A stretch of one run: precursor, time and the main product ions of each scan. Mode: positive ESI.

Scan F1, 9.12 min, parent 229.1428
strong (>30%): 211.1633 147.1050 129.1004
medium (5-30%): 197.1237 185.0887 111.0978 183.1509 141.1444
weak (<5%): 201.0169

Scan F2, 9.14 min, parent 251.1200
strong (>30%): 223.0283
medium (5-30%): 219.0021 233.1883 205.0277 207.0693
weak (<5%): 191.0021 209.0973 237.0274 215.2207 221.0786 175.1581 206.2454

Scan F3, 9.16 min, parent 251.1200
strong (>30%): 222.9953
medium (5-30%): 219.0023 233.1407 204.9758 207.0705
weak (<5%): 191.0753 209.1219 237.0668

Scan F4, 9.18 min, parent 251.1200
strong (>30%): 223.0195
medium (5-30%): 219.0110 233.1206 204.9864 207.0720 191.0635
weak (<5%): 209.0165 206.0591

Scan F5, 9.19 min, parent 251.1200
strong (>30%): 223.0262
medium (5-30%): 219.0208 233.1924 204.9618 207.0622 191.1052
weak (<5%): 209.0442 237.0815 206.1638 221.1002 193.2268

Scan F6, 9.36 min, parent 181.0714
strong (>30%): 124.0921 163.1052 149.0425
medium (5-30%): 135.0686 153.1127 151.1414 137.1256 123.0991 139.1151
weak (<5%): 136.1718 125.0861 150.1700 162.1645 164.1015

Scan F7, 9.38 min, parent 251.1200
strong (>30%): 223.0436
medium (5-30%): 219.0372 205.0337 233.2362 207.0568 190.9803
weak (<5%): 147.0658 209.1506 237.0481

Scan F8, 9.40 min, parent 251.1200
strong (>30%): 223.0345
medium (5-30%): 219.0027 233.1016 205.0280 207.0346
weak (<5%): 191.0990 209.0464 147.0353 236.9973

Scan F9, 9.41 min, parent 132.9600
strong (>30%): 88.9337 101.0094
medium (5-30%): 87.0551 105.0366
weak (<5%): 88.0301 90.0369 115.0688

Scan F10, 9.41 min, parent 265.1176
strong (>30%): 247.1866
medium (5-30%): 147.1270 219.1398 136.1412
weak (<5%): 237.1245 223.0875 220.1618

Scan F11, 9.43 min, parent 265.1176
strong (>30%): 247.2103
medium (5-30%): 147.1096 219.1250 136.1074
weak (<5%): 223.0697 237.0322 220.1559

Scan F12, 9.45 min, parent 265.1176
strong (>30%): 247.2494
medium (5-30%): 147.1347 219.1698 136.1552
weak (<5%): 223.1011 237.0587 220.1784

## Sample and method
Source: Homo sapiens
Mass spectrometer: LTQ Orbitrap Velos (Thermo Scientific)
Material: maternal plasma
Study: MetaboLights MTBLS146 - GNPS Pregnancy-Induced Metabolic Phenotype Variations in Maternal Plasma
